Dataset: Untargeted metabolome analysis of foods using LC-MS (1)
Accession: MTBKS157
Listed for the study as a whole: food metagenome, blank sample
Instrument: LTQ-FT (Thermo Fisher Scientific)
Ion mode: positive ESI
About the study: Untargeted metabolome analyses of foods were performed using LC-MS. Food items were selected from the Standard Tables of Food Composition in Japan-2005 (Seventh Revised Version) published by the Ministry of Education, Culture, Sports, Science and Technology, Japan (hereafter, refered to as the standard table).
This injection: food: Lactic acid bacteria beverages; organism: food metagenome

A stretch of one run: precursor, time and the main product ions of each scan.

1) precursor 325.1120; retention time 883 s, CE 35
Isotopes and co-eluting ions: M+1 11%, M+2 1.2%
# strong, >10%
268.149 269.187 270.196 289.916 307.947
# weak, <10%
146.058 150.919 162.827 163.923 213.089 217.802 244.080 254.265 259.982 266.083 272.076

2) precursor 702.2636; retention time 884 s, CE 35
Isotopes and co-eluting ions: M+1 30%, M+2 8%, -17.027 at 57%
# strong, >10%
284.306 296.873 377.920 496.675 522.491 533.153 537.556 539.725 580.308 612.011 665.310 684.272

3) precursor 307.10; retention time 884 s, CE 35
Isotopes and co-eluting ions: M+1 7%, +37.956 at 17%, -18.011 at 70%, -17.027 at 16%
# strong, >10%
162.905 229.038 243.064 261.081 270.994 289.016
# weak, <10%
127.021 144.985 180.983 199.080 211.040 217.099 235.067 240.971 247.138 258.931 277.168 278.887

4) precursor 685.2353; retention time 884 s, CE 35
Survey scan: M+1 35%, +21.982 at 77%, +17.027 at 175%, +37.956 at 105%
# strong, >10%
289.871 325.036 343.018 351.995 360.868 368.200 438.282 463.295 468.535 486.755 504.696 513.748 576.293 587.094 648.679 649.562 666.278 667.152

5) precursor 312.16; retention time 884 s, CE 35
# strong, >10%
153.070 169.071 193.047 196.980 211.948 213.094 214.919 222.089 235.033 248.146 256.313 267.247 268.300 269.853 282.203 284.339 294.106
# weak, <10%
295.051

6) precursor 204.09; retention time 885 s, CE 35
# strong, >10%
113.901 125.961 137.986 143.922 145.005 156.030 167.927 185.975
# weak, <10%
83.928 84.994 95.868 126.926 150.006 162.001 187.082

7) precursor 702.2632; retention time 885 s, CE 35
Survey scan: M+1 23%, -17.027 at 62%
# strong, >10%
285.023 419.485 530.623 531.526 551.321 644.651 658.625 659.537 666.763 669.369 674.632 683.908 684.583
# weak, <10%
324.851

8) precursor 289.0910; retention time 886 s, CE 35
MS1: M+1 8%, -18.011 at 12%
# strong, >10%
126.943 144.982 199.012 208.041 211.011 228.998 240.948 243.195 253.049 271.090 280.072
# weak, <10%
116.949 173.075 200.045 203.184 222.942 225.106 261.095

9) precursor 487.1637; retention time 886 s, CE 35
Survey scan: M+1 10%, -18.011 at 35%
# strong, >10%
289.032 306.952 325.000 396.740 432.987 451.185 454.235 468.516 477.586
# weak, <10%
145.182 228.991 309.162 355.248 362.324 370.132 414.730 437.753 469.371

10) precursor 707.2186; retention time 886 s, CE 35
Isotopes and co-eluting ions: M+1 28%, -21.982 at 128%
# strong, >10%
365.199 535.457

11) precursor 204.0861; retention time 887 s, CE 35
# strong, >10%
113.992 125.991 137.921 143.882 144.976 156.035 167.939 186.067
# weak, <10%
83.984 109.918 127.012 150.034 162.066 174.025 187.011

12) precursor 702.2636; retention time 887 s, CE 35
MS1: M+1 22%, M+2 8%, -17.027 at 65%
# strong, >10%
182.889 359.758 612.364 654.023

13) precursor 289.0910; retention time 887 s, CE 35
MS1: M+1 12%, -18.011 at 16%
# strong, >10%
126.998 144.980 199.002 208.078 243.151 253.087 271.121 280.029
# weak, <10%
162.819 169.074 186.999 207.241 210.977 222.951 225.103 229.189 240.954 261.092

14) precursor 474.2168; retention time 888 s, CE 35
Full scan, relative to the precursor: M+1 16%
# strong, >10%
162.934 325.053 326.027 343.010 344.023 362.759 457.386
# weak, <10%
144.944 272.031 293.824 294.726 311.839 312.826 355.264 377.107 394.946 456.279 465.976

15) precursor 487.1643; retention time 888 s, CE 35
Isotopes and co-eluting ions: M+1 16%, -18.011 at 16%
# strong, >10%
289.033 306.974 325.030 397.113 451.301 469.287
# weak, <10%
144.976 271.025 288.235 316.184 362.674 370.440 432.363 458.309 470.759 477.408 478.442

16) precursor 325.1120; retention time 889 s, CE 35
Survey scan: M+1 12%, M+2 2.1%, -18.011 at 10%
# strong, >10%
144.916 162.819 240.897 258.883 268.138 271.039 289.013 306.978
# weak, <10%
126.989 135.019 199.042 216.799 229.041 246.983 253.114 258.055 269.146

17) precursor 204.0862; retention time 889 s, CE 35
# strong, >10%
113.909 125.948 126.962 138.003 143.943 144.932 156.028 168.000 185.970
# weak, <10%
83.943 95.954 97.006 149.941 161.964 173.964 187.123

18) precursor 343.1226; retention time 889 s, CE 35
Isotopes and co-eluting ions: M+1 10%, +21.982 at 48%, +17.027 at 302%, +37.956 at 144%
# strong, >10%
307.177 324.981 326.021
# weak, <10%
162.808 252.907 257.093 258.780 265.291 283.151 289.041 297.346 301.073 317.034 334.254

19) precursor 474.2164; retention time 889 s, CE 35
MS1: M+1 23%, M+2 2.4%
# strong, >10%
162.923 270.968 295.103 311.961 324.737 325.913 342.875 344.030 457.151
# weak, <10%
145.913 156.187 163.929 288.863 289.741 294.201 295.947 312.927 362.655

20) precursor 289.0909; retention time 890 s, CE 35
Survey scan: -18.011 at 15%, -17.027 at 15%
# strong, >10%
127.023 145.024 199.049 208.080 243.070 253.084 271.033 280.054
# weak, <10%
162.982 181.093 200.030 203.185 210.983 225.112 228.956 241.145 259.042 260.964

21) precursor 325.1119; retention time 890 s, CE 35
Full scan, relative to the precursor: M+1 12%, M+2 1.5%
# strong, >10%
144.938 162.907 258.846 271.040 288.873 306.975
# weak, <10%
127.000 135.027 216.915 228.924 240.902 247.116 252.936 268.250 269.176

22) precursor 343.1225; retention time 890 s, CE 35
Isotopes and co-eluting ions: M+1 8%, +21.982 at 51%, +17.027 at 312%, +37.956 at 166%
# strong, >10%
282.995 297.163 324.972 327.401
# weak, <10%
163.128 177.012 195.222 253.077 269.266 285.195 287.137 301.161 306.969 315.203

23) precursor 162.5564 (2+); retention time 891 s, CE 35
# strong, >10%
116.903 126.955 134.934 144.868
# weak, <10%
96.814 102.858 114.890

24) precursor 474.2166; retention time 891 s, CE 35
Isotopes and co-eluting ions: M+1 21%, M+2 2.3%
# strong, >10%
162.924 163.967 288.864 293.985 294.879 307.876 311.965 312.905 324.310 325.005 325.924 343.036 343.978 427.453 457.010
# weak, <10%
144.951 180.985 259.004

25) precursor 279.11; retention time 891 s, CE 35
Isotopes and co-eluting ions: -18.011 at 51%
# strong, >10%
164.989 215.074 218.958 224.862 231.155 233.123 243.003 261.016
# weak, <10%
162.909 182.901 188.849 204.882 207.041 249.061 262.210

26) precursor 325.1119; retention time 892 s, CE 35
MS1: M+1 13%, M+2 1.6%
# strong, >10%
144.939 162.834 258.853 271.030 289.045 307.078
# weak, <10%
127.001 135.022 216.873 229.085 240.830 246.964 253.108 268.200 269.199

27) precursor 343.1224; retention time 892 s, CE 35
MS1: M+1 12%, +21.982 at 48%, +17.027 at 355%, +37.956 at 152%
# strong, >10%
297.002 307.224 325.235
# weak, <10%
126.874 151.091 163.077 184.966 199.109 217.095 229.006 253.150 271.074 315.116

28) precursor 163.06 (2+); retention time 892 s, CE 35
# strong, >10%
116.954 126.973 134.794 144.870
# weak, <10%
84.905 96.968 102.870 114.919

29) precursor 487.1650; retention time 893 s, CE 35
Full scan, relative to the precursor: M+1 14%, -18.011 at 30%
# strong, >10%
288.963 325.021 397.044 451.149 469.292
# weak, <10%
162.951 271.031 277.138 306.993 316.101 355.342 376.850 394.850 398.905 414.897 426.690 428.496 468.684

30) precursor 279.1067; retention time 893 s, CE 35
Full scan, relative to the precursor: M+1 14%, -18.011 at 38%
# strong, >10%
164.815 218.992 230.976 233.163 242.946 261.043
# weak, <10%
162.874 189.169 205.043 213.064 225.263 248.957 251.152 270.172

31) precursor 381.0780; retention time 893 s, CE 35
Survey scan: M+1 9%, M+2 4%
# strong, >10%
201.083 218.988 249.111 289.953 290.729 314.667 327.080 345.157 363.105
# weak, <10%
117.886 127.103 231.283 271.162 297.152 300.201 350.722 351.327

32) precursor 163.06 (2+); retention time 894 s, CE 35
# strong, >10%
116.901 126.837 134.803 144.870
# weak, <10%
96.937 102.866 114.855

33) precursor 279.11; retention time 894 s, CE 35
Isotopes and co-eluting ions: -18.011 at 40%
# strong, >10%
218.980 231.158 233.038 235.048 243.003 249.081 250.968 261.155
# weak, <10%
163.110 194.803 203.001 204.808 214.983 224.938 237.084

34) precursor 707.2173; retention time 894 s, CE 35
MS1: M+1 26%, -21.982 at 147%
# strong, >10%
365.252
# weak, <10%
535.783 578.045 680.832

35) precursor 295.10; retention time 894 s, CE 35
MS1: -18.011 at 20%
# strong, >10%
204.811 216.872 228.855 234.940 259.034 267.203 277.197
# weak, <10%
146.881 162.963 181.132 221.057 231.144 237.173 241.023 247.230 249.123 250.196 264.904

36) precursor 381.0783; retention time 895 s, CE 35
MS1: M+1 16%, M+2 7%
# strong, >10%
218.945 249.120 289.959 290.928 345.139 363.046
# weak, <10%
132.072 191.043 195.107 200.952 268.942 273.113 304.007 326.845 338.296 361.992

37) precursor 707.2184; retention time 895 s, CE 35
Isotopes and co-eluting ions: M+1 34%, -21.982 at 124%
# strong, >10%
365.244
# weak, <10%
535.873 544.302

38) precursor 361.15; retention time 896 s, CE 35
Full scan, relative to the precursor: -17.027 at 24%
# strong, >10%
179.853 203.099 231.083 259.328 271.069 292.985 311.011 315.141 325.245 325.973 333.346 342.411 343.128 343.997
# weak, <10%
182.982 228.221 297.234 301.229

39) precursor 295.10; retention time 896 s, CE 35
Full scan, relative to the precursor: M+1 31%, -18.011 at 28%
# strong, >10%
204.067 205.106 216.906 235.014 249.226 259.044 277.072
# weak, <10%
144.912 186.956 203.101 213.906 215.128 231.065 237.029 240.950 253.320 264.941 266.969

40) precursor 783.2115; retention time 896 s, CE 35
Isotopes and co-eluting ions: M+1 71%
# strong, >10%
339.695 350.246 381.095 430.746 441.022 443.016 457.370 621.142 657.666 701.651 728.137 747.289 762.890 764.634

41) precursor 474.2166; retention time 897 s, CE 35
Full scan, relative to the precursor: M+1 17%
# strong, >10%
162.845 294.071 311.910 324.846 342.995 456.227
# weak, <10%
288.940 306.822 342.335

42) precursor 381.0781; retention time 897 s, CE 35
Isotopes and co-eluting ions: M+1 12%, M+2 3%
# strong, >10%
178.859 201.021 218.878 249.002 290.350 291.135 314.282 326.969 362.281 363.216
# weak, <10%
162.901 246.859 250.299 282.094 313.336 334.321 353.228 372.155

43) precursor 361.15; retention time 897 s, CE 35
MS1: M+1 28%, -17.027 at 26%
# strong, >10%
270.335 271.149 296.983 300.800 303.224 315.151 325.060 325.991 342.126 343.159 344.276
# weak, <10%
193.198 235.102 254.988 280.175 289.212 316.082 324.035

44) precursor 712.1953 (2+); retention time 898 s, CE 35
# strong, >10%
369.470 370.249 540.523 541.243 738.969
# weak, <10%
271.051 280.288 289.067 324.588 342.779 361.208 368.382 451.142 737.314 916.806 1080.871

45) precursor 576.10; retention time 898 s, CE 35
# strong, >10%
294.081 395.023 396.040 414.098 456.250 485.968 527.345 557.405 558.194
# weak, <10%
234.298 324.284 377.797 404.220 410.307 411.186 471.473 516.168 539.214

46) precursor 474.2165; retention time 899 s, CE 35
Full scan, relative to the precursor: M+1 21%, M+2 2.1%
# strong, >10%
162.892 294.012 311.982 324.907 342.933 456.118
# weak, <10%
144.895 180.848 289.250 306.854

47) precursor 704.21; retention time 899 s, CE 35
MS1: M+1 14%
# strong, >10%
362.251 533.159

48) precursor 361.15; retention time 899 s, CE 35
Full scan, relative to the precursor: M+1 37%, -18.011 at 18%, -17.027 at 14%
# strong, >10%
179.879 198.975 289.725 301.090 325.233 325.977 330.995 342.242 343.175 343.966
# weak, <10%
162.828 207.065 236.994 245.168 255.861 259.071 283.265 297.084

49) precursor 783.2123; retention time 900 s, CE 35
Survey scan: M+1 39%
# strong, >10%
441.209 620.780
# weak, <10%
529.163 765.302

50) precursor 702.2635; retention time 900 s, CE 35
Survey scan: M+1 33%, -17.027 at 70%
# strong, >10%
289.034 451.229 458.165 532.197 585.920 589.306 622.263 684.298 685.093 686.572 690.932
# weak, <10%
456.127 480.996 525.591 535.451 541.071 550.777 559.030

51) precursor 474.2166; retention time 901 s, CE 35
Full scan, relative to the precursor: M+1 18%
# strong, >10%
162.996 288.831 294.115 306.879 311.852 324.907 342.869 456.242
# weak, <10%
144.895 180.800 258.980

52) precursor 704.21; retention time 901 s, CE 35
# strong, >10%
362.202 533.178
# weak, <10%
687.642

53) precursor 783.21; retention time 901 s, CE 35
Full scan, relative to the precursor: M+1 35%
# strong, >10%
241.818 344.903 389.185 434.366 440.843 578.618 579.609 597.237 723.377 764.477

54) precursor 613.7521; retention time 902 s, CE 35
# strong, >10%
391.339 442.202 443.276 523.148 523.913
# weak, <10%
280.243 362.412 415.077 432.812 452.537 468.768 479.036 503.546 532.415 552.795 594.765

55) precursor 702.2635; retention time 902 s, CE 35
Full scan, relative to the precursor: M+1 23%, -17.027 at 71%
# strong, >10%
271.109 393.910 458.413 503.441 522.470 532.177 606.341 613.108 637.519 644.617 660.886 686.388
# weak, <10%
397.171 419.176 541.001 571.586

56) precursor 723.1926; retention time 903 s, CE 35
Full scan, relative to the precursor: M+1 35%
# strong, >10%
285.130 381.249 409.707 500.843 546.793 552.286 602.765 630.249 679.480 706.194

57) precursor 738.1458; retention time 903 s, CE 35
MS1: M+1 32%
# strong, >10%
275.977 377.899 396.090 414.006 438.127 456.235 486.208 528.394 557.974 567.046 575.950 648.075 689.092 720.157
# weak, <10%
312.061 329.259 439.228 498.812

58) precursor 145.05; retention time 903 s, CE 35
# strong, >10%
98.898 126.889

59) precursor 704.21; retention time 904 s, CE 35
# strong, >10%
362.183 533.052

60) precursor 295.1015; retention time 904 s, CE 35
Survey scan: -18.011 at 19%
# strong, >10%
204.913 213.123 216.855 234.916 249.102 253.052 259.179 264.860 267.131 277.082 285.930
# weak, <10%
136.987 151.151 162.990 231.157 247.004 248.208 251.127

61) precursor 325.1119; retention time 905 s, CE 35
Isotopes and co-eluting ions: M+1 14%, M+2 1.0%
# strong, >10%
268.169 269.251 270.244 289.996 308.079
# weak, <10%
236.106 241.879 272.178 298.074

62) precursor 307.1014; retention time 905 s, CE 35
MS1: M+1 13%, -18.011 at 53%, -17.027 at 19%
# strong, >10%
229.020 242.979 261.090 271.097 279.106 289.012
# weak, <10%
144.982 162.959 181.030 199.085 219.030 224.909 240.924 247.036 253.088 259.184 265.244 277.039

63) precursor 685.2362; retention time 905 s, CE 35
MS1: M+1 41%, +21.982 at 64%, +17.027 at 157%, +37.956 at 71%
# strong, >10%
272.326 289.028 324.774 325.391 342.818 438.297 485.829 487.979 505.300 547.512 562.505 573.182 577.365 648.567 649.539 662.603 666.293 667.269

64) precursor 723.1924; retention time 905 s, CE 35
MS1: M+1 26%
# strong, >10%
381.101 441.130 470.476 482.465 500.749 543.253 551.158 560.546 583.752 591.369 602.498 605.867 625.091

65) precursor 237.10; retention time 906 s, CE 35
# strong, >10%
177.070 191.125 193.085 195.069 209.097 219.124
# weak, <10%
124.961 138.963 142.974 149.059 163.118 173.056 175.034 201.155 207.244 222.981

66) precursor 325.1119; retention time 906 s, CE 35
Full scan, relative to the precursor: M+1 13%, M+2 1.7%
# strong, >10%
259.323 260.001 269.152 272.059 289.904 308.016
# weak, <10%
126.868 135.979 145.894 162.909 163.855 229.858 236.137 248.090 254.196 268.137 270.073

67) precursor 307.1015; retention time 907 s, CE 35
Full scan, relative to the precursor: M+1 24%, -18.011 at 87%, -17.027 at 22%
# strong, >10%
241.007 242.891 261.112 271.044 288.986
# weak, <10%
126.898 144.977 162.979 199.075 210.954 217.032 219.149 229.042 247.096 253.044 259.011 277.109 279.099

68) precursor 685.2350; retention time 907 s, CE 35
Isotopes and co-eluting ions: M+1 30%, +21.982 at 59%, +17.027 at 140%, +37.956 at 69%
# strong, >10%
325.163 325.888 359.402 442.120 449.479 450.284 460.302 468.205 486.952 505.043 649.706 666.110 667.122
# weak, <10%
470.167 487.978 504.385 518.853 647.997

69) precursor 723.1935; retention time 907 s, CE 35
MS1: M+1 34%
# strong, >10%
371.155 380.858 396.212 596.849 632.779 644.243 681.264 704.500

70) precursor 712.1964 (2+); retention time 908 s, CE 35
# strong, >10%
540.942 738.961
# weak, <10%
324.951 360.928 369.217 370.167

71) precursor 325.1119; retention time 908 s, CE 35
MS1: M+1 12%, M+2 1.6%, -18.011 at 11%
# strong, >10%
268.221 269.156 270.282 289.968 308.092
# weak, <10%
145.988 163.858 213.122 236.207 259.834 272.047 279.241

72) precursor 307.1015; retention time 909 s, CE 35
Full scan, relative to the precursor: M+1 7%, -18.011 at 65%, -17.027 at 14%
# strong, >10%
229.041 243.006 261.010 271.018 289.029
# weak, <10%
126.966 144.940 162.988 181.028 199.047 222.960 225.060 235.120 240.953 246.981 265.052 277.165 279.272

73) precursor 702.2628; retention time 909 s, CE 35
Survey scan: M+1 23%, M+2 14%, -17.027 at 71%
# strong, >10%
360.156 499.123 531.372 539.732 585.169 594.288 647.591

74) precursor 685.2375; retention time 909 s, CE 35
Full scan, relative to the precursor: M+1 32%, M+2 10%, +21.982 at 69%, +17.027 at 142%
# strong, >10%
306.320 343.108 486.770 604.322 666.984
# weak, <10%
217.818 389.301 394.919 487.985 492.251 505.154 665.739
